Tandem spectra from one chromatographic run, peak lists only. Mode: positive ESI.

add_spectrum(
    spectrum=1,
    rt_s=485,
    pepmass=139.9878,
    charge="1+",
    mz_array=np.array([57.935, 74.097, 98.961, 116.972, 139.988]),
    intensity_array=np.array([1754, 607, 1001, 10000, 513])
)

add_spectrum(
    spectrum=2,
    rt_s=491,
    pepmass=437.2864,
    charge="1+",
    mz_array=np.array([86.097, 158.995, 173.011, 189.005, 191.001, 331.177, 332.182, 333.174, 369.195, 437.289]),
    intensity_array=np.array([1027, 1157, 1400, 1310, 1384, 2954, 2668, 1537, 897, 10000])
)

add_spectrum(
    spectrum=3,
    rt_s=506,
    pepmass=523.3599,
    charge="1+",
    mz_array=np.array([111.029, 184.073, 195.010, 306.113, 408.651, 425.887, 453.426, 474.064, 523.361]),
    intensity_array=np.array([449, 658, 408, 463, 591, 474, 481, 414, 10000])
)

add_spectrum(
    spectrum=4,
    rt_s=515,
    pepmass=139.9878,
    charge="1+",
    mz_array=np.array([57.935, 74.097, 98.961, 116.972, 139.988]),
    intensity_array=np.array([1782, 865, 950, 10000, 517])
)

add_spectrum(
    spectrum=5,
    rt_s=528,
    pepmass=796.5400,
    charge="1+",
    mz_array=np.array([67.055, 83.085, 86.097, 104.893, 146.982, 151.005, 167.980, 184.073, 226.022, 377.928]),
    intensity_array=np.array([432, 418, 3345, 450, 2389, 485, 453, 10000, 487, 516])
)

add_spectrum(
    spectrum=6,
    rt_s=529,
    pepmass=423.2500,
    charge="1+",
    mz_array=np.array([116.985, 158.995, 173.011, 174.990, 177.006, 187.026, 189.005, 341.199, 359.209, 377.220]),
    intensity_array=np.array([3208, 3440, 5728, 7471, 4622, 3142, 9834, 5713, 10000, 4250])
)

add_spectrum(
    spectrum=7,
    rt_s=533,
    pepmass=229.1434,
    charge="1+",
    mz_array=np.array([57.034, 67.055, 70.096, 91.054, 109.101, 148.087, 155.106, 173.117, 229.145]),
    intensity_array=np.array([621, 5132, 578, 549, 10000, 627, 731, 3093, 6304])
)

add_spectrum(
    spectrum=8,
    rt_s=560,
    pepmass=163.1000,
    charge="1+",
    mz_array=np.array([72.937, 90.948, 105.034, 113.964, 122.071, 123.079, 131.974, 133.953, 146.072, 163.098]),
    intensity_array=np.array([2435, 881, 995, 8892, 1273, 470, 1826, 297, 270, 10000])
)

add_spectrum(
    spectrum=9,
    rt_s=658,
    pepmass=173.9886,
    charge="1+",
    mz_array=np.array([51.031, 69.011, 87.977, 118.967, 132.080]),
    intensity_array=np.array([1830, 1896, 2259, 2999, 10000])
)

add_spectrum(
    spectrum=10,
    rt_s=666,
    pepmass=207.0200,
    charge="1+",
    mz_array=np.array([115.964, 116.972, 133.975, 156.992, 165.113, 165.991, 184.002]),
    intensity_array=np.array([10000, 566, 3015, 294, 248, 770, 1245])
)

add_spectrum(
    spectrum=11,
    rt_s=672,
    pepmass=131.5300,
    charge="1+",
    mz_array=np.array([57.935, 62.929, 88.004, 89.002, 97.010, 98.007, 115.964, 116.972, 117.960, 121.966]),
    intensity_array=np.array([468, 1019, 10000, 2771, 4417, 1017, 1975, 822, 457, 939])
)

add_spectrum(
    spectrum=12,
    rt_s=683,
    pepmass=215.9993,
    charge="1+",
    mz_array=np.array([56.061, 87.977, 173.989, 198.105]),
    intensity_array=np.array([479, 10000, 4705, 712])
)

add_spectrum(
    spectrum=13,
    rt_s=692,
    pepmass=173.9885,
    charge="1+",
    mz_array=np.array([64.008, 118.016, 119.968, 132.081]),
    intensity_array=np.array([3706, 4181, 4703, 10000])
)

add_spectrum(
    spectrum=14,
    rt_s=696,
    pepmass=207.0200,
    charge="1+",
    mz_array=np.array([115.964, 133.975, 156.991, 165.113, 165.991, 184.001]),
    intensity_array=np.array([10000, 2639, 292, 272, 912, 1240])
)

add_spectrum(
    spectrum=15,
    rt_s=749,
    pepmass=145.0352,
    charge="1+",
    mz_array=np.array([55.935, 62.929, 84.960, 97.008, 103.955, 104.009, 118.967, 121.966, 122.019, 126.956]),
    intensity_array=np.array([479, 886, 1191, 731, 706, 522, 625, 6675, 10000, 789])
)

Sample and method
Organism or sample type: Mus musculus
Acquired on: Q Exactive
Preparation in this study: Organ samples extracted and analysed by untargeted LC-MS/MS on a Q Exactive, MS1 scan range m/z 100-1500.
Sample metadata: sex: female; material: heart
Dataset: ABX 3D Mouse Plates 22-28
Repository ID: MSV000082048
